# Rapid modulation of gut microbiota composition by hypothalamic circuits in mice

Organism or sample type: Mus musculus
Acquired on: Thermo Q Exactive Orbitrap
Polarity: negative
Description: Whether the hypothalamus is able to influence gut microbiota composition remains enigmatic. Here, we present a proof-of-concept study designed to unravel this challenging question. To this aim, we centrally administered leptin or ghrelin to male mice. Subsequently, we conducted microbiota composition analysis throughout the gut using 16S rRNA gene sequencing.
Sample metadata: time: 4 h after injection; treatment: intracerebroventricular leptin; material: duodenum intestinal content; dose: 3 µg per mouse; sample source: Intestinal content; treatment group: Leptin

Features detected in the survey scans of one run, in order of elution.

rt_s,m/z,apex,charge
1487,146.9731,6.2e4,-
1487,212.8649,3.3e4,-
1490,84.9437,4.3e4,-
1493,146.9841,9.9e4,-
1493,191.8632,5.5e4,-
1493,177.0415,3.4e4,-
1497,400.2788,4.0e4,-
1497,401.2913,3.9e4,-
1497,129.0319,3.8e4,-
1497,241.9897,3.1e4,-
1497,139.8739,3.0e4,-
1497,243.0097,2.8e4,-
1497,311.2229,2.5e4,-
1500,229.0056,8.8e4,-
1500,239.9040,8.7e4,-
1500,221.8429,4.5e4,-
1500,191.9296,4.2e4,-
1500,131.0475,3.2e4,-
1503,90.9816,3.8e5,-
1503,68.9958,3.6e5,-
1503,91.9908,6.7e4,-
1503,128.8793,5.3e4,-
1503,159.9874,3.6e4,-
1503,157.8732,3.3e4,-
1503,147.9713,2.5e4,-
1506,210.8679,8.9e4,-
1506,266.9247,3.3e4,-
1510,119.0362,5.6e4,-
1513,212.8853,4.2e5,-
1513,187.8710,9.5e4,-
1513,214.8917,7.4e4,-
1513,178.9214,7.1e4,-
1513,162.9835,4.8e4,-
1513,145.8633,4.4e4,-
1519,88.0046,5.8e4,-
1519,272.9116,3.8e4,-
1522,91.0161,1.1e5,-
1522,247.9176,4.2e4,-
1526,91.0273,4.1e5,-
1526,182.9828,1.6e5,-
1526,326.9036,5.3e4,-
1526,139.0049,3.9e4,-
1526,185.0940,3.8e4,-
1529,170.8718,1.4e5,-
1529,240.9025,1.3e5,-
1529,163.8740,1.2e5,-
1529,124.8924,1.0e5,-
1529,240.9111,8.3e4,-
1529,157.8844,7.9e4,-
1529,188.9339,5.4e4,-
1529,219.0150,4.5e4,-
1529,267.8478,3.8e4,-
1529,292.8966,2.8e4,-
1532,90.9807,3.8e5,-
1532,163.8408,1.4e5,-
1532,188.8956,1.3e5,-
1532,403.3067,8.8e4,-
1532,126.8823,7.5e4,-
1532,96.9612,6.3e4,-
1532,194.0829,5.3e4,-
1532,400.2794,5.1e4,-
1532,256.8220,3.7e4,-
1535,170.8343,1.9e5,-
1535,199.8876,6.1e4,-
1535,185.0575,3.3e4,-
1535,173.0576,3.2e4,-
1538,132.8691,5.9e5,-
1538,186.8984,4.1e5,-
1538,224.9092,1.7e5,-
1538,90.9951,1.4e5,-
1542,68.9958,4.2e5,-
1542,168.8881,2.2e5,-
1542,172.8312,1.0e5,-
1542,146.9731,7.4e4,-
1542,183.0035,6.0e4,-
1545,141.8691,4.3e5,-
1545,264.8802,4.9e4,-
1545,172.0989,3.7e4,-
1545,114.0210,3.0e4,-
1548,122.8956,2.9e5,-
1548,197.8905,2.2e5,-
1548,213.9173,6.1e4,-
1548,228.9042,4.6e4,-
1548,248.8870,4.5e4,-
1548,366.9850,4.4e4,-
1548,299.9309,4.1e4,-
1551,75.0090,4.2e5,-
1551,91.0278,4.2e5,-
1551,84.9913,4.9e4,-
1551,117.0571,4.8e4,-
1551,162.0572,3.8e4,-
1551,183.0564,3.4e4,-
1551,173.0941,3.0e4,-
1554,207.9192,2.0e5,-
1554,91.0217,8.8e4,-
1554,92.0107,8.4e4,-
1554,188.8587,3.6e4,-
1558,185.8665,8.5e5,-
1558,197.8529,1.1e5,-
1558,172.8688,1.0e5,-
1558,63.9925,9.3e4,-
1558,195.8559,8.2e4,-
1558,136.9110,5.8e4,-
1558,199.8504,5.6e4,-
1558,160.8801,3.8e4,-
1561,68.9958,5.2e5,-
1561,187.8530,1.0e5,-
1561,146.9610,8.1e4,-
1561,238.9321,4.4e4,-
1561,192.8563,4.1e4,-
1561,123.9900,3.9e4,-
1564,187.0984,8.2e4,-
1564,189.8707,7.5e4,-
1564,192.0674,5.9e4,-
1564,174.8297,4.4e4,-
1564,185.8461,4.4e4,-
1564,220.9624,4.3e4,-
1564,243.0095,3.1e4,-
1567,90.9807,3.7e5,-
1567,129.0323,3.0e4,-
1567,160.0415,2.9e4,-
1571,180.9007,1.5e5,-
1571,168.8372,1.1e5,-
1571,153.9011,3.1e4,-
1574,90.9815,3.6e5,-
1574,187.8735,8.6e4,-
1574,119.0362,5.0e4,-
1574,155.0474,3.0e4,-
1574,61.9752,2.4e4,-
1577,135.0518,3.1e4,-
1580,94.9726,5.0e4,-
1580,128.8793,4.3e4,-
1580,164.9582,3.7e4,-
1580,190.8555,3.1e4,-
1583,146.9624,5.5e4,-
1583,299.9308,3.7e4,-
1586,91.0265,2.0e5,-
1586,182.9976,1.5e5,-
1586,132.0679,5.0e4,-
1586,349.8580,4.9e4,-
1586,255.9218,3.7e4,-
1590,193.8547,4.8e4,-
1590,219.0151,3.7e4,-
1593,129.9770,8.8e5,-
1593,147.9642,1.2e5,-
1593,146.9732,9.7e4,-
1593,170.8850,7.7e4,-
1593,213.9115,5.5e4,-
1593,195.9066,5.4e4,-
1593,220.9272,4.6e4,-
1593,327.0947,4.2e4,-
1593,112.0416,3.8e4,-
1593,84.9437,2.8e4,-
1596,161.8769,6.3e5,-
1596,188.8623,3.8e5,-
1596,158.8478,3.5e5,-
1596,186.8649,1.4e5,-
1596,172.9588,1.0e5,-
1596,205.8403,6.1e4,-
1596,165.0314,3.8e4,-
1599,143.8662,2.6e5,-
1599,315.8335,1.9e5,-
1599,317.8303,1.2e5,-
1599,219.8459,1.1e5,-
1599,256.8221,8.2e4,-
1599,221.8428,6.6e4,-
1599,214.9541,6.3e4,-
1599,125.8742,4.0e4,-
1599,94.9726,3.9e4,-
1599,265.8771,3.8e4,-
1599,185.8460,3.3e4,-
1603,142.9829,6.5e4,-
1603,144.9786,2.9e4,-
1603,139.8738,2.6e4,-
1606,187.8707,9.0e4,-
1606,115.0414,4.9e4,-
1606,126.9063,3.8e4,-
1609,235.9539,3.8e5,-
1609,182.9828,2.3e5,-
1609,183.0047,6.5e4,-
1609,182.8976,6.0e4,-
1609,236.9537,5.2e4,-
1609,162.0571,4.3e4,-
1612,187.8531,8.6e4,-
1612,187.9352,7.2e4,-
1612,91.0223,5.8e4,-
1612,172.0275,3.1e4,-
1615,68.9958,6.0e5,-
1615,401.8988,1.1e5,-
1615,124.0164,5.7e4,-
1615,188.8586,3.9e4,-
1615,248.8870,3.9e4,-
1618,313.9309,3.9e4,-
1618,173.0942,3.8e4,-
1618,299.9190,3.8e4,-
1618,292.8963,3.1e4,-
1618,164.9390,2.8e4,-
1618,143.0726,2.6e4,-
1622,282.8410,5.9e4,-
1622,267.8477,5.0e4,-
1622,209.9349,3.8e4,-
1622,192.8564,3.7e4,-
1622,306.0762,3.5e4,-
1622,122.0010,3.5e4,-
1625,91.0272,3.3e5,-
1625,182.9971,1.9e5,-
1625,116.9299,1.9e5,-
1625,218.8768,1.9e5,-
1625,213.8841,1.7e5,-
1625,265.8507,1.0e5,-
1625,63.9926,9.9e4,-
1625,91.9907,6.3e4,-
1625,94.0054,5.4e4,-
1625,363.8348,5.1e4,-
1625,163.9301,3.3e4,-
1625,243.0096,3.1e4,-
1625,118.0242,2.4e4,-
1628,266.9247,4.3e4,-
1628,130.9935,4.1e4,-
1628,261.8129,3.8e4,-
1628,148.9812,3.8e4,-
1628,255.9220,3.8e4,-
1628,265.9117,3.5e4,-
1628,304.2362,3.0e4,-
1631,349.8582,4.9e4,-
1631,400.2785,2.8e4,-
1634,145.8633,5.1e4,-
1638,417.8730,7.7e4,-
1638,316.9102,4.8e4,-
1638,219.0149,4.7e4,-
1638,272.9117,3.8e4,-
1638,163.9094,3.7e4,-
1638,486.8763,3.1e4,-
1638,136.0164,3.1e4,-
1638,137.0006,2.7e4,-
1638,61.9752,2.2e4,-
1641,289.9020,2.0e5,-
1641,181.9482,8.5e4,-
1641,327.2331,5.1e4,-
1644,374.8800,9.7e4,-
1644,159.9731,8.0e4,-
1644,61.9903,5.5e4,-
1644,62.9853,4.3e4,-
1647,148.0450,6.6e4,-
1650,91.0277,3.2e5,-
1650,157.9773,2.0e5,-
1650,146.9620,7.7e4,-
1650,183.0051,7.1e4,-
1650,376.8770,4.0e4,-
1650,117.0571,3.9e4,-
1650,84.9436,3.6e4,-
1650,243.0625,3.3e4,-
1654,68.9958,7.0e5,-
1654,222.8303,6.8e4,-
1654,514.2838,5.8e4,-
1654,119.0362,4.7e4,-
1654,194.9245,4.4e4,-
1654,113.0564,4.0e4,-
1654,115.0414,4.0e4,-
1654,312.9290,3.3e4,-
1654,195.8772,2.8e4,-
1654,157.8729,2.8e4,-
1657,224.8275,7.0e4,-
1657,140.0115,3.5e4,-
1657,137.0467,3.1e4,-
1657,297.1531,2.9e4,-
1663,91.0150,1.1e5,-
1663,291.8990,7.0e4,-
1663,338.8132,4.6e4,-
1663,183.0548,4.6e4,-
1663,295.2279,3.3e4,-
1663,247.9888,3.0e4,-
1663,153.9011,2.8e4,-
1667,182.9979,2.1e5,-
1667,161.8436,1.8e5,-
1667,163.8407,1.5e5,-
1667,347.8610,9.8e4,-
1667,253.8268,6.0e4,-
1667,320.8420,5.2e4,-
1667,154.9294,4.1e4,-
1667,307.8732,4.1e4,-
1667,295.8199,4.0e4,-
1667,172.0275,3.9e4,-
1667,265.8770,3.5e4,-
1667,185.0575,3.5e4,-
1667,213.9173,3.1e4,-
1670,231.9438,8.2e5,-
1670,248.9219,6.7e5,-
1670,316.9213,2.8e5,-
1670,208.9351,2.2e5,-
1670,220.8735,8.4e4,-
1670,235.8646,7.2e4,-
1670,104.0363,5.8e4,-
1670,280.8539,4.2e4,-
1670,148.9812,4.0e4,-
1670,119.9500,3.6e4,-
1670,121.9526,3.3e4,-
1670,141.0318,3.2e4,-
1670,177.9139,3.0e4,-
1673,68.9955,6.5e5,-
1673,90.9815,2.9e5,-
1673,262.8830,1.3e5,-
1673,182.9229,4.7e4,-
1673,220.9271,4.7e4,-
1673,118.0240,3.3e4,-
1673,162.0571,3.1e4,-
1676,113.0257,4.3e4,-
1676,209.9348,3.6e4,-
1679,172.9424,4.1e4,-
1679,135.0519,3.2e4,-
1679,293.8227,3.0e4,-
1679,180.0676,2.3e4,-
1679,368.2810,2.1e4,-
1683,450.2862,4.5e4,-
1683,325.2387,4.3e4,-
1683,277.0114,3.6e4,-
1683,154.0158,3.2e4,-
1683,156.0677,2.9e4,-
1683,214.9542,2.7e4,-
1683,159.0319,2.5e4,-
1686,182.9827,2.6e5,-
1686,187.9425,8.1e4,-
1686,261.8129,4.3e4,-
1686,202.9298,3.7e4,-
1689,264.8801,9.4e4,-
1689,246.9272,4.9e4,-
1689,137.0005,4.7e4,-
1689,336.8157,3.5e4,-
1689,236.9537,3.5e4,-
1689,267.8474,3.2e4,-
1689,143.0362,3.1e4,-
1692,132.8691,5.6e5,-
1692,182.9814,3.4e5,-
1692,210.9321,9.8e4,-
1692,390.8539,5.8e4,-
1692,207.8376,4.5e4,-
1692,117.0571,3.5e4,-
1692,98.0255,3.0e4,-
1692,195.9633,2.9e4,-
1692,167.0473,2.8e4,-
1692,185.0938,2.4e4,-
1692,191.1087,2.3e4,-
1695,91.0266,1.5e5,-
1695,91.0153,1.1e5,-
1695,124.0416,3.7e4,-
1699,68.9958,8.2e5,-
1699,182.9809,2.3e5,-
1699,125.0369,6.2e4,-
1702,146.9610,8.3e4,-
1702,232.9320,6.5e4,-
1702,154.0005,2.5e4,-
1702,162.8332,2.5e4,-
1708,91.9907,5.9e4,-
1708,229.9376,5.0e4,-
1708,187.8728,4.7e4,-
1708,159.0786,4.4e4,-
1708,338.8131,3.1e4,-
1711,128.8794,5.2e4,-
1711,141.0319,3.3e4,-
1711,163.0161,2.8e4,-
1715,249.9218,8.8e4,-
1715,159.9664,7.6e4,-
1715,91.0211,4.7e4,-
1715,316.9106,3.8e4,-
1715,154.0269,3.6e4,-
1715,132.0679,3.5e4,-
1715,117.9300,3.3e4,-
1715,119.9503,3.2e4,-
1715,336.8157,2.4e4,-
1718,332.8952,1.1e5,-
1718,159.8463,6.8e4,-
1718,222.8963,4.9e4,-
1718,92.0351,4.6e4,-
1718,94.0121,4.6e4,-
1718,125.8743,4.4e4,-
1718,157.8731,3.7e4,-
1718,266.9247,3.0e4,-
1718,356.1716,2.6e4,-
1721,258.8189,6.3e4,-
1721,181.9006,4.4e4,-
1721,164.8405,4.2e4,-
1724,365.8320,2.3e4,-
1727,68.9958,8.7e5,-
1727,280.8542,4.2e4,-
1727,84.9436,4.1e4,-
1727,162.0571,3.5e4,-
1727,135.0519,2.7e4,-
1731,182.9828,3.7e5,-
1731,182.9217,4.9e4,-
1731,128.0116,3.1e4,-
1731,247.9887,2.7e4,-
1731,253.8350,2.6e4,-
1731,163.0413,2.0e4,-
1734,206.9224,1.5e5,-
1734,216.8814,1.2e5,-
1734,305.8761,8.0e4,-
1734,453.3049,5.4e4,-
1734,132.0315,5.0e4,-
1734,110.0260,4.9e4,-
1734,222.9032,3.0e4,-
